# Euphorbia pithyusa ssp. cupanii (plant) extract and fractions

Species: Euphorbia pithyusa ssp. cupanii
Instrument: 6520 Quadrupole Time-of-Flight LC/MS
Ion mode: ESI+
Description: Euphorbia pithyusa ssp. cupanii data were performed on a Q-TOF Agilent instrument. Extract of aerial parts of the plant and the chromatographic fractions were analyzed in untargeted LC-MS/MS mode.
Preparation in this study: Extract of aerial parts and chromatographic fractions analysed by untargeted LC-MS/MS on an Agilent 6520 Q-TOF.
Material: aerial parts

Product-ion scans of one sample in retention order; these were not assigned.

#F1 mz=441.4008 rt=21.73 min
strong (>30%): 51.030 55.027 55.061 57.078 73.074 95.095 95.100 105.078 107.095 119.095 121.110 123.126 135.125 161.143

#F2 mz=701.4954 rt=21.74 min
strong (>30%): 57.044 139.053 247.150 303.180 335.243 343.212 487.294 489.312 567.356 567.375 613.402
medium (5-30%): 421.282 461.280 527.332

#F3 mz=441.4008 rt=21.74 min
strong (>30%): 55.065 57.081 69.081 81.083 93.084 95.100 107.100 109.115 119.099 121.115 123.130 133.116 135.134 173.152

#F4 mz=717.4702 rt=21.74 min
strong (>30%): 219.116 317.236 332.150 349.707 433.249 543.306
medium (5-30%): 222.915 339.157 377.231 433.291 503.279 543.399 544.057 641.449

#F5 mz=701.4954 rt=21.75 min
strong (>30%): 287.169 303.166 335.229 487.276 503.306 527.303 567.341
medium (5-30%): 211.068 247.143 333.209 391.256 445.263 527.322 615.393

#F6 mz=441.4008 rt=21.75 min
strong (>30%): 69.078 81.079 95.094 105.081 109.112 119.095 121.110 133.110 135.127 147.127 149.143 187.157 189.174 201.173

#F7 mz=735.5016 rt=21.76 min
strong (>30%): 211.068 323.157 475.276
medium (5-30%): 267.099 277.149 297.142 321.250 322.219 335.229 351.185 351.260 391.215 391.252 473.265

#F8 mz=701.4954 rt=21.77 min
strong (>30%): 139.052 207.116 247.153 267.144 303.181 335.241 375.203 463.298 475.295 486.323 487.296 527.329 567.362 615.421

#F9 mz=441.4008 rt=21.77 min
strong (>30%): 69.081 79.068 81.082 93.084 95.099 107.100 109.117 121.115 131.102 133.116 159.135 161.149 175.166 246.982

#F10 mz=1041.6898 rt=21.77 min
strong (>30%): 367.195 401.282 473.279 489.318 499.214 613.362 615.415 617.399 629.398
medium (5-30%): 247.188 421.247 511.295 605.388 623.384

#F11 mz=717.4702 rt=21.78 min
strong (>30%): 107.100 154.018 157.119 335.157 403.234 417.250 489.302
medium (5-30%): 107.111 271.174 307.173 335.169 403.250 503.292 641.437

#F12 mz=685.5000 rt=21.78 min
strong (>30%): 297.205 303.181 329.200 333.228 377.252 447.304 459.339 474.296 503.364 517.380 559.391 559.410 597.405 599.429

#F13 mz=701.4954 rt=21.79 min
strong (>30%): 207.109 209.126 247.138 257.182 263.135 287.169 303.165 335.230 373.243 391.257 431.243 487.273 527.307 595.362

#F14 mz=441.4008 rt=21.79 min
strong (>30%): 59.057 67.062 67.068 69.079 81.079 85.074 93.080 95.094 105.079 107.094 119.094 121.110 185.143
medium (5-30%): 161.142

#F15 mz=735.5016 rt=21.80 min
strong (>30%): 79.024 95.095 108.025 109.111 138.039 207.109 251.099 307.157 335.160 395.175 475.266 475.278 591.353
medium (5-30%): 435.241

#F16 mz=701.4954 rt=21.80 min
strong (>30%): 93.083 139.052 183.116 207.117 263.145 287.188 295.176 303.180 335.244 431.272 445.286 475.298 487.300 527.326

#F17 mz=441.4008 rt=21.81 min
strong (>30%): 59.060 81.083 93.084 95.098 107.100 109.115 121.115 135.133 147.133
medium (5-30%): 55.065 83.098 105.085 147.147 189.182

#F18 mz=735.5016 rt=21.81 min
strong (>30%): 138.045 475.299 545.377
medium (5-30%): 138.055 211.076 251.147 291.176 365.249 393.249 436.122 463.296 476.409 545.397 563.388

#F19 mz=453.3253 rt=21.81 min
strong (>30%): 123.131 123.147 144.145 173.149 173.159 268.859
medium (5-30%): 123.156 132.925 144.167 173.177 216.955 268.875

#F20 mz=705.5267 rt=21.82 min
strong (>30%): 575.388
medium (5-30%): 79.066 95.099 105.084 119.099 212.081 290.249 335.244 391.274 405.253 441.251 450.290 575.429 575.962

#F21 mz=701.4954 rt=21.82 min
strong (>30%): 153.069 295.177 303.182 333.193 333.227 335.245 445.283 487.300 503.329 527.329 543.357
medium (5-30%): 235.150 335.171 527.345

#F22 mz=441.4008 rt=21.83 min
strong (>30%): 59.061 81.081 93.084 95.099 105.085 109.115 111.095 119.099 121.115 123.131 133.116
medium (5-30%): 57.080 139.128 145.116

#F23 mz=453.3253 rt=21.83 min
strong (>30%): 81.080 101.923 101.934 323.923
medium (5-30%): 93.934 93.942 95.097 101.942 160.942 278.270 278.292 319.951 377.899 377.915

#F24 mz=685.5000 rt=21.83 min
strong (>30%): 209.134 287.185 447.295 545.377 557.369 557.382 559.385 559.397 559.415 597.415 639.462 685.491 685.507
medium (5-30%): 233.179

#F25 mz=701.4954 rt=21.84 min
strong (>30%): 79.025 155.039 207.113 247.139 263.134 303.170 335.160 351.188 447.244 487.280 503.311 527.309 567.339 573.348

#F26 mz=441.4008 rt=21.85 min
strong (>30%): 55.062 59.057 67.063 69.078 81.079 93.079 95.095 105.079 107.094 109.110 119.095 147.127 149.143 159.127

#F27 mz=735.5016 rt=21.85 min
strong (>30%): 138.038 177.140 207.113 323.156 335.230 475.272
medium (5-30%): 150.111 207.125 209.125 308.161 447.247 475.302 536.819 563.362

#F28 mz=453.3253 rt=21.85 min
strong (>30%): 55.061 83.094 83.103 107.097 264.064 339.788
medium (5-30%): 55.075 83.112 95.919 107.119 264.076 264.099 277.813 339.810

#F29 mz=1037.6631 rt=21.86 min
strong (>30%): 71.057 95.098 135.129 327.115 577.372
medium (5-30%): 95.119 122.056 135.149 226.140 429.908 458.311 546.276 582.151 627.388

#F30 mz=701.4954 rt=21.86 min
strong (>30%): 206.138 207.110 211.067 263.136 307.163 335.195 487.276 503.306 515.307 527.306 567.337 573.347 613.372 615.394

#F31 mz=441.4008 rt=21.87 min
strong (>30%): 81.079 95.095 107.095 109.110 135.126 157.111
medium (5-30%): 59.057 67.063 79.064 83.095 93.080 95.104 121.111 145.112

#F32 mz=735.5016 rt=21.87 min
strong (>30%): 150.111 195.108 267.133 335.228 475.276 545.348
medium (5-30%): 79.025 207.108 223.140 231.221 311.159 389.199 476.280 563.371

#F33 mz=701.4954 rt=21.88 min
strong (>30%): 247.153 263.147 287.185 303.179 307.142 333.227 335.173 391.240 447.263 463.295 487.297 527.332
medium (5-30%): 57.079 284.132

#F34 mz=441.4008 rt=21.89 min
strong (>30%): 59.060 81.082 93.083 95.099 107.099 109.115 121.116 135.133
medium (5-30%): 67.065 69.081 119.099 145.117 147.133 215.201

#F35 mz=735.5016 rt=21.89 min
strong (>30%): 67.067 147.133 195.119 198.068 268.149 295.178 310.166 323.172 395.268 423.264 435.261 475.295 688.510 688.536

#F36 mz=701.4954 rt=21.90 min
strong (>30%): 57.080 263.147 317.235 447.265 487.297 527.328 573.370 655.456
medium (5-30%): 253.128 463.298 475.293 488.293 555.357 613.403

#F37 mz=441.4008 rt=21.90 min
strong (>30%): 59.059 69.081 77.051 93.083 95.098 107.100 109.114 147.134 159.133 189.182
medium (5-30%): 83.098 93.089 111.095 187.166

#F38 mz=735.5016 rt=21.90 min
strong (>30%): 139.051 195.118 229.164 335.241 423.264 435.263 475.296
medium (5-30%): 138.044 249.167 306.169 319.240 323.170 323.206 475.272

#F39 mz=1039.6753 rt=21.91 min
strong (>30%): 257.101 333.227 417.288 519.327 523.336 524.363 551.373 561.346 571.403 585.378 586.413 609.405 627.386 693.500

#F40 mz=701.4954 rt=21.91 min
strong (>30%): 153.063 447.242 487.273 527.303
medium (5-30%): 241.208 263.134 335.189 443.289 463.270 501.285 515.299 555.333 573.349 597.381

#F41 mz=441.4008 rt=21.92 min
strong (>30%): 69.077 77.048 79.065 91.063 93.079 95.095 98.984 107.094 109.073 121.110 123.126 147.126 163.156 185.144

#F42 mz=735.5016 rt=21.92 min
strong (>30%): 79.025 109.110 223.141 223.157 235.141 249.119 267.128 337.170 407.159 423.240 473.293 475.272 559.292 618.405

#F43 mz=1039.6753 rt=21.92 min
strong (>30%): 160.092 441.216 461.254 527.263 531.297 533.354 599.370 637.378 646.374 646.395 657.396 665.392 692.464 697.432

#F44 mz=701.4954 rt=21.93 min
strong (>30%): 121.111 279.131 359.196 363.190 375.195 447.248 461.260 487.275 527.307 527.340 555.339 575.364 613.374 655.443

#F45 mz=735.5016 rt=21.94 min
strong (>30%): 195.111 198.058 263.137 405.239 423.250 473.259 475.277 475.294 529.290 545.353
medium (5-30%): 58.013 211.068 519.268 689.452

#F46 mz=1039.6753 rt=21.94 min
strong (>30%): 67.063 93.079 93.086 230.051 279.171 315.168 417.239 433.236 433.249 433.269 565.300 581.356 614.385 679.424

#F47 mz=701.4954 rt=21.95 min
strong (>30%): 53.011 203.161 263.148 335.171 389.256 393.253 447.262 487.299 527.329 573.378
medium (5-30%): 138.045 361.226 515.327 615.417

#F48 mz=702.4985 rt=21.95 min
strong (>30%): 95.099 95.110 105.084 147.137 207.120 211.078 294.130 377.218 435.300 448.271 448.305 468.519 573.370 638.445

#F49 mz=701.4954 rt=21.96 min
strong (>30%): 57.041 153.060 205.131 267.126 279.129 365.233 375.183 447.247 447.280 487.272 527.308 575.356 615.396 655.428

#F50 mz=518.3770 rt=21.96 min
strong (>30%): 96.029 148.044 152.053 152.067 167.152 167.163
medium (5-30%): 96.046 96.053 135.038 148.057 162.149 167.174 199.885 400.384

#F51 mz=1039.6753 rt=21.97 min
strong (>30%): 147.090 147.124 147.133 233.163 263.170 263.184 451.286 461.256 501.248 563.348 629.413 642.369
medium (5-30%): 563.369 681.433

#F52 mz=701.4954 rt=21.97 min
strong (>30%): 323.200 407.242 418.275 431.270 445.271 447.243 475.272 487.278 515.308 557.356 558.365 573.348 665.444
medium (5-30%): 641.447

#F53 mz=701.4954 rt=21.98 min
strong (>30%): 179.188 235.138 263.135 309.174 417.248 447.246 449.257 527.306
medium (5-30%): 155.041 235.151 445.305 446.275 487.278 527.328

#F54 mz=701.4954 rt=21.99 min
strong (>30%): 447.262 527.330 527.344
medium (5-30%): 305.159 373.261 374.133 447.286 487.303 555.360 571.320 573.374 573.401 583.394 613.401

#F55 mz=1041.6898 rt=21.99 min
strong (>30%): 93.084 261.203 304.216 418.255 419.272 447.269 469.279 485.316 505.305 513.372 530.344 544.303 571.386 699.478

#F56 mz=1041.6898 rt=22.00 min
strong (>30%): 166.077 241.165 251.145 341.207 360.185 401.293 467.251 529.409 533.341 570.384 641.399 641.441 685.430 687.436

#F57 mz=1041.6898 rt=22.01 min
strong (>30%): 113.108 205.104 275.182 349.223 357.264 383.228 391.206 417.288 432.310 573.370 595.397 625.482 625.500 689.435

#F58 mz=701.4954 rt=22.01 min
strong (>30%): 130.003 204.170 239.110 373.262 407.262 447.268 458.284 487.297 487.313 525.308 527.328 573.371
medium (5-30%): 349.228 405.256

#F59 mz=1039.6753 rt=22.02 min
strong (>30%): 95.098 293.235 293.246 336.129 367.236 382.271 382.284 443.266 461.327 507.369 546.413 546.433 552.401 552.421

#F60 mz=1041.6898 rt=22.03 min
strong (>30%): 282.170 325.316 389.215 405.213 425.259 431.266 497.345 594.415 611.377 615.456 626.373 629.398 645.400 682.472
